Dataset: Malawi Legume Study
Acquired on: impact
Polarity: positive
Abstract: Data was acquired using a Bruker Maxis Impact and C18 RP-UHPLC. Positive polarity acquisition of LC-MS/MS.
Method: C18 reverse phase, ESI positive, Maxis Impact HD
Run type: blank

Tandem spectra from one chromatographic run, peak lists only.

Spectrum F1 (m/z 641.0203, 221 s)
| m/z | rel. int. |
|---|---|
| 184.959 | 22 |
| 243.938 | 17 |
| 252.055 | 35 |
| 254.925 | 26 |
| 274.965 | 17 |
| 308.987 | 18 |
| 317.924 | 17 |
| 321.906 | 21 |
| 329.954 | 24 |
| 337.109 | 21 |
| 349.959 | 15 |
| 356.912 | 22 |
| 377.001 | 19 |
| 393.969 | 17 |
| 422.901 | 17 |
| 452.069 | 16 |
| 454.001 | 21 |
| 466.996 | 25 |
| 470.945 | 22 |
| 488.878 | 18 |
| 500.980 | 17 |
| 503.268 | 18 |
| 504.116 | 17 |
| 519.012 | 19 |
| 553.538 | 28 |
| 558.767 | 16 |
| 560.964 | 26 |
| 579.940 | 17 |
| 580.061 | 17 |
| 581.991 | 19 |
| 591.911 | 25 |
| 601.969 | 25 |
| 602.041 | 100 |
| 622.040 | 35 |
| 624.039 | 22 |
| 630.969 | 16 |

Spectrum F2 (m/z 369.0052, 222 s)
| m/z | rel. int. |
|---|---|
| 120.980 | 53 |
| 121.981 | 42 |
| 137.129 | 49 |
| 148.964 | 62 |
| 182.119 | 44 |
| 185.991 | 44 |
| 205.965 | 53 |
| 222.982 | 49 |
| 235.125 | 42 |
| 239.917 | 69 |
| 243.936 | 51 |
| 245.072 | 62 |
| 247.912 | 45 |
| 262.035 | 45 |
| 269.937 | 53 |
| 276.991 | 100 |
| 296.300 | 44 |
| 297.001 | 42 |
| 304.110 | 44 |
| 318.986 | 65 |
| 319.816 | 49 |
| 321.212 | 64 |
| 322.956 | 56 |
| 331.969 | 91 |
| 333.956 | 49 |
| 338.689 | 49 |
| 339.882 | 69 |
| 348.689 | 53 |
| 349.004 | 42 |
| 357.224 | 45 |

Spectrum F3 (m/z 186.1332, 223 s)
| m/z | rel. int. |
|---|---|
| 79.024 | 6 |
| 93.027 | 10 |
| 107.055 | 7 |
| 109.107 | 8 |
| 121.066 | 11 |
| 124.039 | 6 |
| 127.086 | 6 |
| 135.944 | 8 |
| 143.994 | 11 |
| 145.105 | 8 |
| 146.102 | 10 |
| 157.094 | 6 |
| 159.017 | 7 |
| 162.007 | 6 |
| 163.116 | 100 |
| 164.128 | 11 |
| 165.065 | 7 |
| 181.014 | 7 |
| 181.125 | 54 |
| 181.946 | 19 |
| 182.129 | 9 |
| 186.132 | 29 |

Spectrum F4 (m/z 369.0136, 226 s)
| m/z | rel. int. |
|---|---|
| 156.036 | 38 |
| 224.209 | 42 |
| 229.892 | 47 |
| 243.200 | 37 |
| 247.925 | 51 |
| 269.974 | 37 |
| 274.932 | 39 |
| 283.016 | 42 |
| 285.983 | 36 |
| 297.984 | 38 |
| 307.998 | 61 |
| 310.047 | 36 |
| 312.803 | 43 |
| 324.194 | 37 |
| 328.757 | 50 |
| 338.013 | 37 |
| 339.035 | 61 |
| 339.153 | 46 |
| 339.994 | 36 |
| 340.808 | 45 |
| 348.005 | 66 |
| 348.680 | 37 |
| 348.716 | 41 |
| 349.009 | 100 |
| 355.950 | 62 |
| 358.012 | 42 |
| 358.208 | 42 |
| 360.017 | 67 |
| 367.008 | 70 |
| 367.213 | 36 |

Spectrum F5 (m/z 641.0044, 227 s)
| m/z | rel. int. |
|---|---|
| 101.021 | 14 |
| 115.035 | 13 |
| 171.031 | 10 |
| 177.019 | 11 |
| 185.051 | 14 |
| 217.961 | 12 |
| 227.129 | 11 |
| 227.943 | 12 |
| 238.989 | 11 |
| 241.944 | 13 |
| 258.196 | 18 |
| 271.057 | 11 |
| 322.960 | 13 |
| 334.808 | 15 |
| 351.170 | 12 |
| 352.943 | 21 |
| 366.131 | 13 |
| 400.971 | 11 |
| 405.907 | 11 |
| 438.159 | 12 |
| 454.034 | 11 |
| 497.029 | 12 |
| 497.978 | 12 |
| 511.038 | 12 |
| 511.951 | 12 |
| 515.884 | 12 |
| 520.881 | 11 |
| 537.940 | 11 |
| 541.615 | 14 |
| 555.057 | 15 |
| 598.952 | 11 |
| 602.021 | 65 |
| 603.023 | 11 |
| 637.278 | 13 |
| 638.924 | 12 |
| 641.001 | 100 |

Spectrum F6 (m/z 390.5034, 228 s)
| m/z | rel. int. |
|---|---|
| 116.985 | 31 |
| 129.102 | 35 |
| 136.990 | 27 |
| 145.057 | 26 |
| 149.152 | 31 |
| 172.991 | 32 |
| 181.085 | 42 |
| 185.950 | 35 |
| 194.996 | 31 |
| 202.957 | 43 |
| 208.984 | 28 |
| 221.093 | 26 |
| 225.107 | 31 |
| 235.113 | 30 |
| 245.912 | 32 |
| 246.917 | 32 |
| 267.940 | 27 |
| 275.951 | 32 |
| 288.982 | 33 |
| 289.929 | 28 |
| 298.732 | 41 |
| 300.681 | 31 |
| 327.996 | 33 |
| 330.981 | 35 |
| 331.156 | 31 |
| 345.217 | 38 |
| 346.963 | 28 |
| 348.715 | 30 |
| 348.961 | 30 |
| 349.014 | 31 |
| 352.209 | 31 |
| 356.979 | 28 |
| 360.005 | 40 |
| 360.210 | 30 |
| 369.018 | 100 |
| 383.390 | 33 |

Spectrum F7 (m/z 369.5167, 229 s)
| m/z | rel. int. |
|---|---|
| 95.084 | 30 |
| 146.088 | 36 |
| 152.892 | 30 |
| 152.978 | 30 |
| 202.002 | 38 |
| 232.926 | 34 |
| 243.936 | 29 |
| 247.933 | 62 |
| 260.077 | 33 |
| 264.932 | 30 |
| 265.939 | 41 |
| 271.091 | 29 |
| 281.931 | 32 |
| 289.964 | 41 |
| 297.993 | 39 |
| 313.933 | 29 |
| 329.966 | 31 |
| 331.952 | 29 |
| 338.401 | 54 |
| 338.714 | 42 |
| 339.119 | 38 |
| 339.224 | 36 |
| 342.898 | 33 |
| 348.010 | 53 |
| 349.004 | 45 |
| 352.745 | 32 |
| 353.963 | 34 |
| 357.423 | 59 |
| 358.016 | 46 |
| 360.016 | 100 |
| 367.010 | 33 |
| 367.171 | 35 |
| 367.289 | 29 |

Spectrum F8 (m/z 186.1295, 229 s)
| m/z | rel. int. |
|---|---|
| 75.027 | 5 |
| 79.021 | 15 |
| 83.086 | 5 |
| 84.951 | 8 |
| 85.062 | 8 |
| 95.015 | 7 |
| 113.027 | 11 |
| 116.943 | 8 |
| 118.922 | 11 |
| 121.069 | 10 |
| 125.978 | 9 |
| 127.093 | 14 |
| 128.097 | 15 |
| 128.961 | 6 |
| 135.007 | 8 |
| 135.084 | 9 |
| 143.996 | 8 |
| 145.103 | 18 |
| 145.932 | 13 |
| 149.134 | 11 |
| 163.005 | 10 |
| 163.090 | 12 |
| 163.116 | 100 |
| 164.061 | 8 |
| 167.141 | 7 |
| 168.958 | 9 |
| 173.996 | 9 |
| 174.054 | 7 |
| 178.025 | 9 |
| 180.003 | 9 |
| 180.980 | 9 |
| 181.008 | 6 |
| 181.125 | 25 |
| 181.946 | 25 |
| 186.131 | 49 |

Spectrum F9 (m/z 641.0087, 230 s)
| m/z | rel. int. |
|---|---|
| 125.990 | 20 |
| 151.009 | 28 |
| 163.002 | 16 |
| 198.000 | 20 |
| 198.992 | 20 |
| 229.033 | 15 |
| 245.948 | 23 |
| 248.971 | 16 |
| 271.936 | 20 |
| 311.953 | 20 |
| 329.050 | 14 |
| 329.090 | 17 |
| 333.951 | 18 |
| 334.889 | 14 |
| 337.103 | 14 |
| 357.227 | 16 |
| 383.951 | 19 |
| 404.026 | 15 |
| 415.973 | 15 |
| 441.325 | 25 |
| 468.055 | 16 |
| 468.939 | 16 |
| 482.696 | 16 |
| 500.011 | 18 |
| 516.872 | 17 |
| 518.927 | 22 |
| 522.002 | 26 |
| 544.591 | 17 |
| 548.953 | 25 |
| 550.750 | 16 |
| 564.040 | 20 |
| 595.955 | 24 |
| 602.028 | 53 |
| 635.942 | 14 |
| 638.330 | 18 |
| 641.000 | 100 |

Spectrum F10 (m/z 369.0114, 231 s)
| m/z | rel. int. |
|---|---|
| 120.980 | 40 |
| 127.035 | 46 |
| 182.081 | 44 |
| 212.913 | 33 |
| 221.023 | 32 |
| 229.007 | 56 |
| 243.934 | 33 |
| 247.930 | 40 |
| 247.964 | 33 |
| 265.947 | 36 |
| 269.947 | 41 |
| 276.125 | 41 |
| 290.983 | 33 |
| 293.968 | 31 |
| 297.132 | 36 |
| 297.994 | 100 |
| 298.200 | 32 |
| 328.006 | 35 |
| 329.007 | 32 |
| 337.969 | 32 |
| 338.731 | 33 |
| 345.034 | 46 |
| 348.000 | 30 |
| 349.115 | 30 |
| 357.708 | 43 |
| 358.008 | 62 |
| 359.014 | 31 |
| 367.177 | 33 |

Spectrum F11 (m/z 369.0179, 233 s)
| m/z | rel. int. |
|---|---|
| 95.085 | 100 |
| 115.058 | 52 |
| 168.000 | 80 |
| 243.939 | 56 |
| 254.931 | 91 |
| 260.916 | 56 |
| 269.058 | 48 |
| 269.970 | 54 |
| 285.950 | 69 |
| 289.318 | 54 |
| 291.900 | 48 |
| 297.993 | 94 |
| 311.958 | 65 |
| 312.955 | 72 |
| 325.999 | 83 |
| 327.013 | 52 |
| 329.005 | 85 |
| 339.705 | 52 |
| 348.997 | 81 |
| 358.018 | 70 |

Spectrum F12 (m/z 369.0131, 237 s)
| m/z | rel. int. |
|---|---|
| 90.977 | 41 |
| 102.051 | 30 |
| 136.995 | 33 |
| 154.951 | 29 |
| 185.951 | 44 |
| 210.910 | 38 |
| 228.896 | 46 |
| 233.923 | 37 |
| 244.938 | 50 |
| 246.928 | 55 |
| 247.934 | 77 |
| 257.144 | 37 |
| 259.242 | 32 |
| 271.161 | 35 |
| 275.154 | 41 |
| 284.040 | 29 |
| 285.951 | 37 |
| 287.943 | 39 |
| 297.990 | 37 |
| 307.994 | 37 |
| 309.971 | 44 |
| 317.003 | 29 |
| 320.015 | 44 |
| 325.062 | 38 |
| 331.949 | 43 |
| 344.187 | 35 |
| 348.727 | 39 |
| 350.008 | 100 |
| 353.672 | 29 |
| 357.717 | 45 |
| 358.009 | 40 |
| 366.991 | 51 |

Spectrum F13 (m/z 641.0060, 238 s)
| m/z | rel. int. |
|---|---|
| 187.945 | 12 |
| 189.045 | 12 |
| 191.030 | 12 |
| 216.823 | 12 |
| 219.016 | 11 |
| 235.133 | 12 |
| 246.981 | 14 |
| 256.930 | 15 |
| 275.032 | 12 |
| 310.919 | 15 |
| 311.809 | 12 |
| 329.951 | 23 |
| 332.951 | 14 |
| 337.102 | 12 |
| 344.847 | 12 |
| 351.184 | 11 |
| 374.994 | 17 |
| 393.981 | 17 |
| 413.195 | 17 |
| 455.035 | 16 |
| 456.947 | 13 |
| 495.740 | 12 |
| 504.924 | 12 |
| 527.062 | 14 |
| 527.104 | 12 |
| 536.093 | 17 |
| 549.499 | 17 |
| 555.040 | 13 |
| 562.005 | 24 |
| 592.973 | 12 |
| 600.553 | 13 |
| 600.961 | 13 |
| 602.017 | 38 |
| 619.024 | 13 |
| 637.974 | 16 |
| 641.008 | 100 |

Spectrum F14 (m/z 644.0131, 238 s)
| m/z | rel. int. |
|---|---|
| 115.091 | 3 |
| 167.996 | 2 |
| 247.938 | 2 |
| 253.943 | 2 |
| 263.158 | 2 |
| 266.035 | 2 |
| 267.128 | 2 |
| 280.988 | 2 |
| 320.979 | 2 |
| 325.929 | 2 |
| 368.877 | 2 |
| 393.966 | 3 |
| 433.872 | 3 |
| 434.869 | 2 |
| 449.939 | 2 |
| 471.423 | 3 |
| 475.019 | 3 |
| 477.997 | 2 |
| 493.318 | 2 |
| 522.000 | 2 |
| 536.302 | 3 |
| 538.111 | 2 |
| 540.020 | 2 |
| 557.122 | 2 |
| 574.046 | 2 |
| 597.976 | 3 |
| 598.882 | 3 |
| 601.968 | 2 |
| 602.032 | 9 |
| 612.228 | 2 |
| 622.029 | 2 |
| 638.405 | 2 |
| 640.899 | 2 |
| 641.005 | 17 |
| 642.024 | 2 |
| 644.013 | 100 |

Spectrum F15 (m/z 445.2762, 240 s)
| m/z | rel. int. |
|---|---|
| 103.060 | 9 |
| 130.098 | 8 |
| 145.046 | 9 |
| 149.009 | 8 |
| 170.932 | 6 |
| 187.067 | 9 |
| 207.070 | 16 |
| 272.992 | 6 |
| 282.273 | 9 |
| 284.048 | 10 |
| 288.995 | 5 |
| 307.019 | 8 |
| 312.909 | 7 |
| 318.993 | 7 |
| 330.053 | 7 |
| 337.026 | 6 |
| 337.110 | 10 |
| 354.940 | 5 |
| 363.213 | 6 |
| 364.882 | 5 |
| 377.027 | 5 |
| 392.074 | 8 |
| 393.044 | 9 |
| 396.975 | 11 |
| 401.139 | 6 |
| 404.838 | 5 |
| 407.426 | 7 |
| 410.844 | 6 |
| 423.957 | 7 |
| 428.013 | 5 |
| 432.480 | 6 |
| 435.471 | 9 |
| 437.972 | 6 |
| 445.276 | 100 |

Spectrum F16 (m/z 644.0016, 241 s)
| m/z | rel. int. |
|---|---|
| 160.999 | 1 |
| 190.065 | 1 |
| 219.029 | 1 |
| 224.858 | 1 |
| 228.914 | 1 |
| 244.964 | 1 |
| 247.914 | 1 |
| 252.097 | 1 |
| 294.315 | 1 |
| 303.063 | 1 |
| 322.280 | 1 |
| 336.925 | 1 |
| 354.958 | 2 |
| 373.960 | 1 |
| 379.257 | 1 |
| 389.062 | 1 |
| 390.920 | 1 |
| 391.921 | 1 |
| 407.030 | 1 |
| 451.993 | 1 |
| 491.199 | 1 |
| 496.988 | 1 |
| 522.479 | 2 |
| 550.022 | 2 |
| 576.891 | 2 |
| 579.080 | 1 |
| 599.020 | 1 |
| 601.440 | 2 |
| 601.984 | 1 |
| 602.022 | 6 |
| 602.352 | 1 |
| 622.903 | 1 |
| 641.002 | 13 |
| 641.455 | 1 |
| 641.509 | 3 |
| 644.009 | 100 |

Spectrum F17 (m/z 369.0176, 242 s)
| m/z | rel. int. |
|---|---|
| 176.027 | 38 |
| 197.013 | 50 |
| 205.962 | 41 |
| 208.962 | 41 |
| 217.925 | 44 |
| 220.049 | 53 |
| 223.095 | 39 |
| 229.919 | 64 |
| 247.932 | 100 |
| 248.978 | 61 |
| 254.922 | 61 |
| 278.023 | 45 |
| 284.863 | 38 |
| 311.883 | 62 |
| 317.738 | 45 |
| 328.000 | 48 |
| 329.136 | 39 |
| 331.217 | 53 |
| 332.941 | 47 |
| 336.967 | 42 |
| 348.000 | 58 |
| 348.708 | 47 |
| 349.251 | 56 |
| 352.105 | 53 |
| 360.010 | 41 |
| 362.892 | 38 |
| 367.006 | 38 |

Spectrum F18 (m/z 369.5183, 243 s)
| m/z | rel. int. |
|---|---|
| 101.976 | 40 |
| 138.987 | 66 |
| 206.992 | 29 |
| 212.914 | 53 |
| 247.931 | 71 |
| 270.919 | 27 |
| 276.768 | 28 |
| 309.205 | 31 |
| 311.944 | 35 |
| 338.128 | 30 |
| 338.688 | 35 |
| 339.001 | 42 |
| 339.702 | 32 |
| 339.880 | 41 |
| 348.760 | 27 |
| 349.004 | 100 |
| 351.296 | 35 |
| 352.744 | 33 |
| 358.004 | 43 |
| 360.010 | 81 |

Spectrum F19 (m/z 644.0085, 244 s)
| m/z | rel. int. |
|---|---|
| 161.989 | 2 |
| 185.944 | 1 |
| 206.926 | 1 |
| 236.047 | 2 |
| 241.019 | 2 |
| 302.908 | 1 |
| 372.879 | 1 |
| 399.026 | 1 |
| 401.145 | 1 |
| 417.098 | 1 |
| 455.980 | 2 |
| 457.958 | 1 |
| 511.879 | 1 |
| 530.192 | 1 |
| 538.025 | 1 |
| 544.267 | 1 |
| 554.964 | 2 |
| 566.008 | 2 |
| 568.078 | 1 |
| 579.281 | 1 |
| 580.883 | 2 |
| 582.023 | 2 |
| 601.846 | 1 |
| 601.978 | 2 |
| 602.023 | 4 |
| 603.052 | 1 |
| 622.028 | 1 |
| 631.215 | 1 |
| 640.906 | 2 |
| 640.950 | 2 |
| 641.004 | 12 |
| 641.484 | 2 |
| 641.558 | 1 |
| 642.003 | 3 |
| 642.387 | 1 |
| 644.011 | 100 |

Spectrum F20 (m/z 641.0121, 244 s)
| m/z | rel. int. |
|---|---|
| 136.002 | 9 |
| 221.918 | 13 |
| 227.003 | 9 |
| 231.089 | 10 |
| 243.950 | 10 |
| 244.953 | 9 |
| 277.887 | 10 |
| 328.990 | 10 |
| 332.185 | 11 |
| 337.936 | 9 |
| 368.976 | 10 |
| 377.032 | 21 |
| 386.861 | 10 |
| 395.048 | 10 |
| 421.954 | 13 |
| 425.888 | 13 |
| 456.837 | 9 |
| 461.416 | 14 |
| 462.693 | 13 |
| 469.937 | 9 |
| 476.973 | 9 |
| 480.873 | 9 |
| 492.307 | 14 |
| 504.815 | 9 |
| 532.945 | 10 |
| 537.008 | 11 |
| 555.958 | 9 |
| 567.355 | 10 |
| 582.020 | 9 |
| 593.072 | 9 |
| 593.678 | 11 |
| 598.162 | 10 |
| 602.013 | 63 |
| 602.985 | 10 |
| 622.035 | 10 |
| 641.003 | 100 |

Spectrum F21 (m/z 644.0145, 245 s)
| m/z | rel. int. |
|---|---|
| 99.987 | 2 |
| 133.973 | 2 |
| 143.994 | 1 |
| 169.013 | 2 |
| 186.985 | 2 |
| 232.983 | 2 |
| 254.924 | 1 |
| 269.873 | 1 |
| 280.917 | 2 |
| 291.947 | 2 |
| 298.044 | 1 |
| 309.944 | 1 |
| 310.998 | 2 |
| 316.820 | 2 |
| 367.955 | 1 |
| 380.063 | 1 |
| 396.985 | 1 |
| 407.063 | 2 |
| 429.845 | 2 |
| 437.483 | 1 |
| 439.991 | 2 |
| 508.338 | 2 |
| 513.076 | 3 |
| 518.044 | 4 |
| 527.010 | 1 |
| 579.924 | 2 |
| 597.866 | 2 |
| 602.014 | 5 |
| 602.151 | 2 |
| 605.497 | 2 |
| 619.947 | 2 |
| 641.005 | 18 |
| 641.509 | 2 |
| 642.224 | 1 |
| 642.281 | 2 |
| 644.011 | 100 |

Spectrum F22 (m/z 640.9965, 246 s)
| m/z | rel. int. |
|---|---|
| 118.990 | 20 |
| 138.094 | 19 |
| 162.905 | 27 |
| 235.016 | 20 |
| 262.933 | 16 |
| 264.993 | 21 |
| 311.953 | 27 |
| 331.151 | 23 |
| 339.960 | 21 |
| 352.964 | 16 |
| 393.983 | 20 |
| 407.999 | 25 |
| 420.372 | 21 |
| 427.006 | 50 |
| 430.094 | 18 |
| 452.005 | 19 |
| 477.983 | 17 |
| 479.994 | 28 |
| 506.981 | 17 |
| 510.989 | 21 |
| 513.048 | 16 |
| 531.986 | 19 |
| 540.003 | 27 |
| 548.892 | 16 |
| 551.984 | 18 |
| 564.476 | 19 |
| 582.018 | 23 |
| 583.010 | 21 |
| 586.575 | 22 |
| 592.096 | 18 |
| 599.427 | 19 |
| 602.015 | 90 |
| 614.104 | 20 |
| 622.035 | 53 |
| 634.019 | 19 |
| 641.001 | 100 |

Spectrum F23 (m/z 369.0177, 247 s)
| m/z | rel. int. |
|---|---|
| 167.020 | 33 |
| 194.974 | 33 |
| 209.952 | 33 |
| 231.967 | 31 |
| 246.144 | 36 |
| 247.930 | 100 |
| 250.932 | 55 |
| 254.924 | 36 |
| 267.976 | 38 |
| 268.986 | 33 |
| 269.935 | 45 |
| 287.953 | 48 |
| 298.134 | 32 |
| 306.969 | 33 |
| 327.688 | 58 |
| 327.997 | 44 |
| 329.241 | 32 |
| 333.947 | 33 |
| 335.996 | 34 |
| 336.769 | 55 |
| 339.727 | 61 |
| 340.228 | 36 |
| 348.012 | 94 |
| 348.735 | 72 |
| 348.998 | 38 |
| 349.030 | 31 |
| 353.957 | 44 |
| 357.318 | 36 |
| 358.013 | 34 |

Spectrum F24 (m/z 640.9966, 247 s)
| m/z | rel. int. |
|---|---|
| 186.014 | 52 |
| 226.974 | 36 |
| 228.902 | 39 |
| 230.994 | 47 |
| 249.909 | 36 |
| 269.939 | 44 |
| 271.933 | 38 |
| 288.923 | 38 |
| 305.973 | 42 |
| 313.064 | 45 |
| 318.676 | 36 |
| 350.940 | 38 |
| 368.941 | 42 |
| 379.924 | 48 |
| 391.087 | 35 |
| 399.217 | 44 |
| 452.355 | 48 |
| 456.118 | 39 |
| 461.980 | 38 |
| 511.039 | 42 |
| 514.008 | 36 |
| 519.999 | 48 |
| 522.018 | 48 |
| 531.667 | 41 |
| 536.505 | 42 |
| 538.024 | 44 |
| 542.012 | 39 |
| 564.925 | 36 |
| 570.159 | 38 |
| 577.994 | 35 |
| 580.282 | 39 |
| 581.951 | 36 |
| 582.019 | 47 |
| 602.015 | 100 |
| 603.053 | 41 |
| 637.977 | 35 |

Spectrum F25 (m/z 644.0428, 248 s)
| m/z | rel. int. |
|---|---|
| 118.960 | 10 |
| 173.070 | 12 |
| 179.009 | 11 |
| 202.981 | 10 |
| 214.916 | 13 |
| 235.089 | 14 |
| 260.988 | 10 |
| 288.931 | 10 |
| 296.896 | 10 |
| 301.186 | 17 |
| 311.967 | 10 |
| 317.966 | 11 |
| 339.005 | 11 |
| 361.072 | 10 |
| 365.807 | 13 |
| 390.949 | 13 |
| 392.004 | 10 |
| 455.977 | 12 |
| 506.886 | 11 |
| 512.913 | 10 |
| 531.572 | 15 |
| 536.101 | 12 |
| 576.429 | 10 |
| 583.845 | 11 |
| 590.051 | 14 |
| 598.018 | 13 |
| 602.027 | 42 |
| 603.035 | 16 |
| 616.300 | 15 |
| 622.907 | 10 |
| 624.946 | 10 |
| 637.778 | 17 |
| 637.973 | 18 |
| 641.009 | 100 |
| 641.503 | 18 |
| 642.112 | 11 |

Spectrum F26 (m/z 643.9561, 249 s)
| m/z | rel. int. |
|---|---|
| 170.943 | 38 |
| 182.001 | 15 |
| 184.988 | 11 |
| 219.756 | 15 |
| 240.789 | 12 |
| 246.922 | 14 |
| 248.925 | 18 |
| 284.942 | 12 |
| 290.921 | 11 |
| 311.950 | 11 |
| 315.906 | 15 |
| 319.006 | 13 |
| 327.000 | 11 |
| 346.946 | 10 |
| 368.950 | 12 |
| 431.381 | 11 |
| 435.979 | 12 |
| 462.101 | 12 |
| 464.804 | 10 |
| 488.954 | 11 |
| 492.664 | 11 |
| 499.977 | 16 |
| 538.022 | 14 |
| 539.958 | 11 |
| 558.011 | 11 |
| 582.015 | 11 |
| 599.032 | 13 |
| 601.595 | 16 |
| 602.021 | 66 |
| 603.024 | 18 |
| 618.977 | 11 |
| 622.011 | 21 |
| 640.926 | 24 |
| 641.001 | 100 |
| 641.507 | 42 |
| 641.988 | 24 |

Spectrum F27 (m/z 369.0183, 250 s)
| m/z | rel. int. |
|---|---|
| 99.041 | 33 |
| 145.012 | 29 |
| 168.913 | 28 |
| 177.040 | 30 |
| 179.144 | 32 |
| 202.002 | 29 |
| 247.933 | 42 |
| 248.979 | 39 |
| 251.119 | 27 |
| 254.924 | 57 |
| 259.062 | 35 |
| 269.933 | 46 |
| 297.098 | 46 |
| 303.854 | 37 |
| 313.943 | 28 |
| 320.148 | 37 |
| 324.124 | 41 |
| 328.128 | 38 |
| 337.997 | 40 |
| 338.712 | 57 |
| 338.740 | 28 |
| 348.737 | 57 |
| 349.005 | 65 |
| 351.027 | 33 |
| 352.884 | 34 |
| 358.006 | 100 |

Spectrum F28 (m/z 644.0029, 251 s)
| m/z | rel. int. |
|---|---|
| 159.953 | 3 |
| 180.054 | 4 |
| 193.018 | 3 |
| 232.943 | 3 |
| 235.077 | 3 |
| 240.098 | 2 |
| 244.092 | 2 |
| 254.926 | 5 |
| 290.962 | 2 |
| 315.991 | 3 |
| 332.930 | 3 |
| 362.987 | 2 |
| 372.414 | 2 |
| 412.702 | 2 |
| 415.974 | 3 |
| 418.999 | 3 |
| 453.195 | 3 |
| 456.490 | 2 |
| 460.867 | 3 |
| 494.960 | 3 |
| 501.920 | 3 |
| 522.860 | 3 |
| 566.588 | 3 |
| 575.810 | 3 |
| 581.966 | 2 |
| 582.872 | 3 |
| 582.924 | 3 |
| 602.027 | 5 |
| 604.037 | 3 |
| 613.014 | 3 |
| 622.037 | 2 |
| 636.930 | 3 |
| 640.999 | 16 |
| 641.495 | 4 |
| 642.016 | 2 |
| 644.011 | 100 |

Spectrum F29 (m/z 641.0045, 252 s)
| m/z | rel. int. |
|---|---|
| 99.981 | 34 |
| 125.988 | 38 |
| 188.982 | 32 |
| 220.943 | 51 |
| 245.154 | 34 |
| 259.833 | 49 |
| 270.947 | 32 |
| 337.107 | 31 |
| 355.963 | 45 |
| 358.021 | 32 |
| 358.999 | 45 |
| 364.852 | 31 |
| 377.055 | 40 |
| 396.415 | 45 |
| 407.681 | 31 |
| 438.746 | 38 |
| 442.161 | 37 |
| 454.079 | 35 |
| 457.984 | 34 |
| 464.077 | 43 |
| 470.828 | 34 |
| 482.739 | 32 |
| 489.444 | 40 |
| 515.515 | 49 |
| 529.896 | 43 |
| 548.943 | 32 |
| 552.079 | 45 |
| 552.971 | 34 |
| 560.002 | 32 |
| 570.918 | 48 |
| 596.825 | 37 |
| 602.024 | 100 |
| 608.150 | 32 |
| 619.944 | 34 |
| 622.053 | 32 |
| 622.985 | 37 |

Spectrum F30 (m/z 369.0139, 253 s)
| m/z | rel. int. |
|---|---|
| 80.948 | 29 |
| 193.035 | 32 |
| 203.972 | 25 |
| 205.020 | 32 |
| 243.940 | 28 |
| 246.902 | 31 |
| 247.930 | 44 |
| 259.174 | 25 |
| 265.932 | 31 |
| 281.111 | 29 |
| 296.902 | 30 |
| 330.007 | 25 |
| 333.200 | 24 |
| 338.747 | 40 |
| 338.994 | 49 |
| 339.714 | 25 |
| 340.008 | 28 |
| 348.010 | 63 |
| 348.652 | 40 |
| 348.713 | 25 |
| 349.006 | 100 |
| 349.038 | 34 |
| 350.889 | 26 |
| 351.936 | 32 |
| 353.964 | 51 |
| 357.231 | 35 |
| 357.744 | 24 |
| 360.013 | 80 |
| 367.213 | 24 |

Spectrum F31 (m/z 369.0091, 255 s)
| m/z | rel. int. |
|---|---|
| 103.048 | 56 |
| 113.002 | 62 |
| 120.981 | 60 |
| 151.070 | 63 |
| 187.928 | 81 |
| 227.931 | 75 |
| 229.926 | 92 |
| 234.069 | 69 |
| 264.930 | 56 |
| 267.718 | 56 |
| 271.928 | 67 |
| 280.993 | 62 |
| 297.106 | 56 |
| 297.992 | 100 |
| 308.001 | 58 |
| 309.149 | 54 |
| 320.241 | 81 |
| 323.334 | 65 |
| 337.963 | 73 |
| 338.671 | 56 |
| 339.718 | 52 |
| 343.765 | 56 |
| 347.420 | 58 |
| 348.397 | 54 |
| 348.791 | 92 |
| 350.994 | 56 |
| 351.961 | 63 |

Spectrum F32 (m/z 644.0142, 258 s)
| m/z | rel. int. |
|---|---|
| 179.015 | 2 |
| 184.002 | 2 |
| 224.995 | 2 |
| 252.947 | 2 |
| 288.908 | 2 |
| 299.018 | 2 |
| 318.896 | 2 |
| 372.953 | 2 |
| 374.339 | 2 |
| 376.885 | 2 |
| 388.034 | 3 |
| 390.818 | 2 |
| 402.977 | 2 |
| 440.980 | 2 |
| 453.039 | 2 |
| 455.989 | 2 |
| 473.524 | 2 |
| 504.388 | 2 |
| 533.825 | 2 |
| 542.983 | 2 |
| 571.258 | 2 |
| 578.225 | 2 |
| 582.958 | 2 |
| 588.196 | 2 |
| 602.028 | 9 |
| 611.043 | 4 |
| 620.856 | 2 |
| 628.386 | 2 |
| 631.006 | 2 |
| 639.978 | 2 |
| 641.002 | 15 |
| 641.442 | 3 |
| 641.510 | 3 |
| 641.765 | 2 |
| 641.983 | 2 |
| 644.009 | 100 |

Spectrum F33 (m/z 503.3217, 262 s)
| m/z | rel. int. |
|---|---|
| 83.049 | 5 |
| 117.088 | 6 |
| 125.059 | 8 |
| 132.025 | 9 |
| 175.132 | 8 |
| 177.016 | 7 |
| 196.077 | 8 |
| 222.945 | 6 |
| 247.920 | 5 |
| 261.016 | 8 |
| 262.133 | 8 |
| 274.933 | 6 |
| 295.076 | 9 |
| 317.055 | 8 |
| 318.905 | 6 |
| 328.827 | 6 |
| 342.983 | 6 |
| 362.030 | 9 |
| 370.450 | 8 |
| 374.927 | 5 |
| 379.117 | 7 |
| 386.942 | 10 |
| 394.697 | 6 |
| 397.959 | 5 |
| 410.504 | 12 |
| 411.987 | 6 |
| 417.839 | 7 |
| 424.834 | 6 |
| 441.134 | 7 |
| 445.098 | 6 |
| 445.514 | 7 |
| 457.153 | 7 |
| 482.292 | 9 |
| 483.028 | 7 |
| 484.275 | 6 |
| 503.323 | 100 |

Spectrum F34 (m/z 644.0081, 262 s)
| m/z | rel. int. |
|---|---|
| 163.110 | 3 |
| 177.033 | 4 |
| 181.130 | 3 |
| 220.942 | 3 |
| 235.010 | 3 |
| 248.995 | 4 |
| 254.933 | 7 |
| 277.900 | 4 |
| 298.172 | 3 |
| 317.073 | 4 |
| 324.074 | 3 |
| 358.826 | 4 |
| 382.110 | 3 |
| 400.949 | 4 |
| 435.949 | 4 |
| 442.876 | 3 |
| 465.428 | 4 |
| 479.917 | 3 |
| 492.058 | 4 |
| 511.729 | 5 |
| 516.479 | 6 |
| 518.017 | 6 |
| 519.503 | 4 |
| 540.012 | 7 |
| 542.594 | 4 |
| 577.971 | 3 |
| 583.623 | 4 |
| 601.815 | 4 |
| 602.020 | 5 |
| 609.298 | 4 |
| 620.177 | 4 |
| 622.029 | 5 |
| 641.012 | 15 |
| 641.473 | 4 |
| 642.004 | 5 |
| 644.013 | 100 |

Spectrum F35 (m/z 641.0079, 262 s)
| m/z | rel. int. |
|---|---|
| 152.891 | 36 |
| 179.005 | 36 |
| 205.039 | 31 |
| 209.055 | 33 |
| 227.024 | 28 |
| 240.058 | 31 |
| 245.054 | 27 |
| 259.993 | 50 |
| 261.066 | 44 |
| 293.004 | 42 |
| 328.924 | 50 |
| 331.219 | 29 |
| 332.944 | 44 |
| 339.011 | 40 |
| 339.219 | 51 |
| 348.005 | 32 |
| 357.231 | 28 |
| 407.058 | 29 |
| 414.817 | 27 |
| 415.062 | 27 |
| 419.025 | 33 |
| 444.915 | 27 |
| 480.961 | 44 |
| 518.002 | 28 |
| 545.943 | 36 |
| 571.024 | 49 |
| 574.438 | 35 |
| 578.983 | 35 |
| 580.018 | 49 |
| 584.884 | 44 |
| 592.498 | 45 |
| 600.502 | 29 |
| 602.031 | 100 |
| 604.041 | 33 |
| 622.034 | 50 |
| 641.011 | 88 |

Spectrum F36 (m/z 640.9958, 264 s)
| m/z | rel. int. |
|---|---|
| 129.111 | 13 |
| 209.975 | 9 |
| 212.913 | 9 |
| 248.924 | 14 |
| 250.134 | 10 |
| 264.001 | 13 |
| 270.920 | 12 |
| 283.945 | 10 |
| 297.017 | 11 |
| 309.200 | 11 |
| 323.779 | 9 |
| 353.195 | 9 |
| 353.957 | 12 |
| 367.846 | 9 |
| 376.898 | 10 |
| 391.082 | 9 |
| 397.163 | 9 |
| 417.075 | 15 |
| 456.005 | 16 |
| 468.414 | 15 |
| 470.733 | 9 |
| 514.962 | 9 |
| 529.237 | 9 |
| 538.726 | 10 |
| 550.072 | 15 |
| 554.698 | 10 |
| 561.976 | 9 |
| 573.986 | 12 |
| 576.464 | 13 |
| 583.023 | 17 |
| 597.127 | 13 |
| 602.029 | 43 |
| 611.950 | 9 |
| 619.958 | 9 |
| 622.031 | 23 |
| 641.003 | 100 |

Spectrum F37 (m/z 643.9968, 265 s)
| m/z | rel. int. |
|---|---|
| 174.002 | 39 |
| 200.991 | 54 |
| 222.002 | 44 |
| 225.009 | 52 |
| 269.938 | 89 |
| 285.934 | 44 |
| 314.932 | 39 |
| 331.293 | 72 |
| 337.010 | 57 |
| 374.063 | 52 |
| 375.911 | 39 |
| 383.854 | 46 |
| 389.046 | 41 |
| 392.965 | 48 |
| 397.204 | 59 |
| 397.995 | 52 |
| 411.813 | 48 |
| 430.935 | 41 |
| 461.955 | 39 |
| 478.956 | 67 |
| 479.930 | 43 |
| 501.968 | 39 |
| 503.505 | 43 |
| 510.169 | 41 |
| 513.533 | 41 |
| 532.714 | 52 |
| 545.474 | 65 |
| 578.064 | 59 |
| 587.098 | 43 |
| 595.982 | 81 |
| 602.022 | 100 |
| 614.883 | 41 |
| 622.683 | 57 |
| 636.987 | 41 |
| 640.992 | 46 |
| 641.506 | 78 |

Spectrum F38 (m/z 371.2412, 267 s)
| m/z | rel. int. |
|---|---|
| 147.951 | 30 |
| 165.937 | 31 |
| 198.115 | 34 |
| 212.915 | 37 |
| 217.124 | 31 |
| 227.921 | 54 |
| 239.014 | 28 |
| 247.935 | 93 |
| 256.961 | 40 |
| 271.940 | 35 |
| 304.079 | 36 |
| 306.995 | 31 |
| 311.953 | 52 |
| 316.994 | 29 |
| 319.085 | 35 |
| 325.086 | 31 |
| 334.025 | 31 |
| 337.298 | 33 |
| 347.707 | 42 |
| 349.997 | 30 |
| 350.037 | 44 |
| 351.064 | 52 |
| 354.965 | 28 |
| 357.096 | 35 |
| 358.010 | 100 |
| 369.251 | 37 |

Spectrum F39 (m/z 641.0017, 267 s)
| m/z | rel. int. |
|---|---|
| 110.074 | 32 |
| 120.081 | 26 |
| 152.978 | 34 |
| 181.997 | 27 |
| 183.010 | 39 |
| 199.076 | 32 |
| 201.985 | 29 |
| 202.126 | 32 |
| 224.029 | 43 |
| 241.076 | 35 |
| 246.908 | 32 |
| 248.969 | 26 |
| 256.115 | 31 |
| 334.855 | 49 |
| 351.963 | 32 |
| 375.241 | 47 |
| 382.040 | 47 |
| 396.977 | 42 |
| 398.992 | 35 |
| 400.937 | 27 |
| 453.831 | 45 |
| 455.961 | 40 |
| 508.923 | 32 |
| 562.995 | 30 |
| 572.059 | 32 |
| 576.468 | 30 |
| 582.003 | 30 |
| 583.078 | 34 |
| 598.981 | 34 |
| 602.000 | 40 |
| 602.078 | 47 |
| 603.028 | 34 |
| 618.872 | 38 |
| 620.526 | 44 |
| 639.015 | 27 |
| 640.999 | 100 |

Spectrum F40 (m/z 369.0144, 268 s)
| m/z | rel. int. |
|---|---|
| 149.949 | 23 |
| 183.952 | 24 |
| 190.911 | 20 |
| 211.900 | 22 |
| 221.013 | 30 |
| 224.947 | 20 |
| 243.943 | 32 |
| 246.925 | 24 |
| 254.976 | 19 |
| 264.949 | 20 |
| 271.936 | 56 |
| 291.123 | 25 |
| 314.215 | 21 |
| 325.963 | 20 |
| 339.014 | 20 |
| 339.070 | 24 |
| 346.049 | 20 |
| 348.741 | 26 |
| 349.005 | 100 |
| 350.201 | 19 |
| 355.949 | 36 |
| 358.004 | 23 |
| 367.084 | 19 |
